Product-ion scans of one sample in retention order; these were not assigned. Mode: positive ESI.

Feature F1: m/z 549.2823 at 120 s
549.2838	999
531.4388	9
531.3623	104
491.2307	9
490.2445	11
489.3043	11
435.1761	19
229.0004	18
196.0410	17
195.0371	33
185.0767	27
184.0722	98
104.1077	15
59.0629	147

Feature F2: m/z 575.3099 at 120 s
575.3109	999
557.4613	122
543.3954	16
539.4472	8
515.2531	12
503.4252	15
461.3571	22
445.3727	15
415.3581	7
389.3409	10
279.2350	32
195.0367	13
59.0630	161

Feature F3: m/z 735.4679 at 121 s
735.4706	292
675.3911	144
675.2448	76
675.2237	85
675.1934	25
617.1867	260
617.1672	41
615.4805	97
541.4003	68
541.3766	562
541.2105	68
195.0355	999
116.9697	64

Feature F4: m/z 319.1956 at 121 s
319.1978	999
147.1198	7
121.0994	18
116.9694	24
110.9743	56
98.9763	22

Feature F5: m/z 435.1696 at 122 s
435.1682	999
417.3405	26
417.1587	22
379.1092	162
375.0165	41
314.9852	59
229.0028	540
195.0307	33
183.0409	209
165.0300	169
159.0193	65
147.0188	70
129.0142	30
117.0106	94

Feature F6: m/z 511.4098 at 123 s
509.7196	25
493.3474	467
434.2753	28
328.2922	62
258.1105	22
185.0761	287
184.0729	999
125.0001	61
105.1106	57
104.1076	217
86.0978	45

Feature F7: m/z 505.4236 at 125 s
505.4227	999
487.4259	45
487.4063	107
469.4012	47
459.4239	69
451.4280	17
451.3892	80
446.2848	126
446.2648	111
445.2760	23
311.2492	57
195.0288	23
157.0986	20
104.1063	29

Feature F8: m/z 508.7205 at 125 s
491.3690	999
490.4233	160
473.3562	157
455.3723	115
448.2859	433
435.1700	125
413.3361	147
251.2052	286
249.1854	104
184.0733	245
167.1062	117
125.0036	168
104.1030	166
59.0646	88

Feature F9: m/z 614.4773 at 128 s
614.4763	999
597.4941	236
579.4883	369
561.4788	197
543.4689	37
532.3335	376
473.2625	179
451.2169	100
415.2532	134
393.3611	27
280.2415	36
177.1114	25
133.0857	37
104.1080	31

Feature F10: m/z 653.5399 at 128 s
653.5445	999
635.4736	15
593.1915	17
549.3210	28
548.3145	21
533.3478	18
511.2030	50
493.3398	23
477.1167	20
377.3021	18
374.2997	28
302.3005	14
217.0127	17
59.0632	107

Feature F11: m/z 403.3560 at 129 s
403.3581	999
333.2791	77
284.2641	268
283.2606	36
260.9598	34
259.2458	34
209.1335	61
207.1375	76
135.1136	37
125.0984	47
67.0541	26

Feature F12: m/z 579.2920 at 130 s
579.2908	999
561.4847	113
195.0338	178
59.0615	174

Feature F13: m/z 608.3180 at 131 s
608.3235	999
591.4828	37
591.4545	111
573.4609	45
573.4384	76
548.3038	109
545.4348	44
537.4399	27
492.2754	97
463.2133	24
445.2090	37
433.2025	40
162.9492	29
104.1081	47

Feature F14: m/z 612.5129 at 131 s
612.5185	175
595.4915	564
577.4818	999
559.4677	388
541.4653	42
523.4468	29
463.3753	24
435.3435	107
405.3706	73
391.3573	69
375.3610	50
357.3521	27
279.2304	66
185.1159	26

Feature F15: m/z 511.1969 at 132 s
511.1964	999
493.3481	180
492.3441	21
473.1450	12
455.1320	487
328.2958	23
185.0763	101
184.0728	422
166.0617	10
124.9995	23
105.1105	26
104.1074	102
86.0977	22

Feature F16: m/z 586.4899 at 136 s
569.4748	549
551.4639	795
533.4527	472
373.3104	86
317.2709	795
299.2607	451
289.2389	95
281.2477	999
279.2346	150
271.2293	84
263.2365	209
253.2169	131
245.2256	102
235.2075	153

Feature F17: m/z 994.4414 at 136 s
994.4453	233
977.4199	63
921.3732	83
921.3425	40
865.3055	67
865.2724	37
506.2467	281
489.2165	999
433.1552	300
377.0877	231
321.0276	32

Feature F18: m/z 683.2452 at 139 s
683.2471	999
598.3114	15
545.4062	13
489.3548	46
445.0229	120
427.0106	527
342.9208	19
324.9075	54
232.9821	18
195.0357	578
116.9686	38

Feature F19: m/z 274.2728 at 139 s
274.2766	999
257.2555	18
257.2408	37
203.0949	33
201.0426	65
106.0924	24
57.0809	44

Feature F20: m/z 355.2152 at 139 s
355.2139	144
331.2157	38
313.2057	267
296.1989	43
295.1936	999

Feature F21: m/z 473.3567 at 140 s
473.3578	999
455.3565	28
413.2620	61
377.2046	33
373.2256	50
353.2345	32
313.2049	59
296.1959	30
295.1917	345
279.0902	32
237.0805	33
217.0178	338
195.0393	134
116.9695	56

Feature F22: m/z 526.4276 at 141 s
526.4279	412
509.4207	27
508.3656	202
491.4039	23
473.3984	26
327.2062	259
186.0770	326
185.0757	444
184.0726	999
133.0871	64
127.0032	37
124.9995	69
86.0976	71

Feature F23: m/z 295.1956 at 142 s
295.1948	999
278.1881	19
277.2215	19
239.2966	13
237.0824	157
208.1053	16
196.0457	59
195.0364	150
162.1032	32
158.0528	16
157.0578	14
134.9774	21
116.9663	89
56.9670	14

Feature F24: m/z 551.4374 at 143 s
551.4331	999
493.2939	30
491.2263	138
439.3761	37
431.1742	28
413.3195	27
313.2048	252
295.1937	558
234.9760	21
195.0400	12
195.0287	12
184.0737	18
59.0623	122

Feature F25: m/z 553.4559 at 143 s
553.4541	999
518.3841	21
474.1492	20
456.1455	59
433.2487	57
295.1958	63
236.9739	57
195.0371	116
60.0584	21
59.0633	409

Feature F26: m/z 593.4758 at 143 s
593.4732	999
576.4641	132
575.4657	259
558.4564	217
557.4532	105
540.4631	46
540.4379	26
475.3962	37
404.3665	26
389.3331	26
341.2538	35
280.2413	27
279.2283	33
195.0372	29

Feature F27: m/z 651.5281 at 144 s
651.5278	999
617.4458	32
593.4575	12
575.4802	12
547.2745	36
489.2196	23
195.0375	11
185.0732	42
184.0717	178
59.0623	104

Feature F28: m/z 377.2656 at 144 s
377.2667	999
360.3104	32
321.0270	30
274.9734	173
256.9644	463
147.0173	15
98.9769	20

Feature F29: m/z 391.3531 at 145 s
391.3520	999
373.0558	215
337.3375	102
331.0556	152
279.1575	185
269.0453	91
232.9825	113
197.0449	299
196.0395	233
195.0397	410
167.0331	132
149.0237	965
116.9711	160
95.0974	72

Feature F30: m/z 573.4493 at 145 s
573.4445	999
555.4545	117
555.4374	34
537.4181	33
513.3004	33
513.2050	42
471.1891	135
453.1997	71
453.1828	192
431.3210	30
379.2947	56
232.9803	29
195.0346	140
185.1327	26

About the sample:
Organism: Homo sapiens
Clinical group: bipolar disorder (type I)
Method: positive mode QTOF
Material: fasted plasma
Title: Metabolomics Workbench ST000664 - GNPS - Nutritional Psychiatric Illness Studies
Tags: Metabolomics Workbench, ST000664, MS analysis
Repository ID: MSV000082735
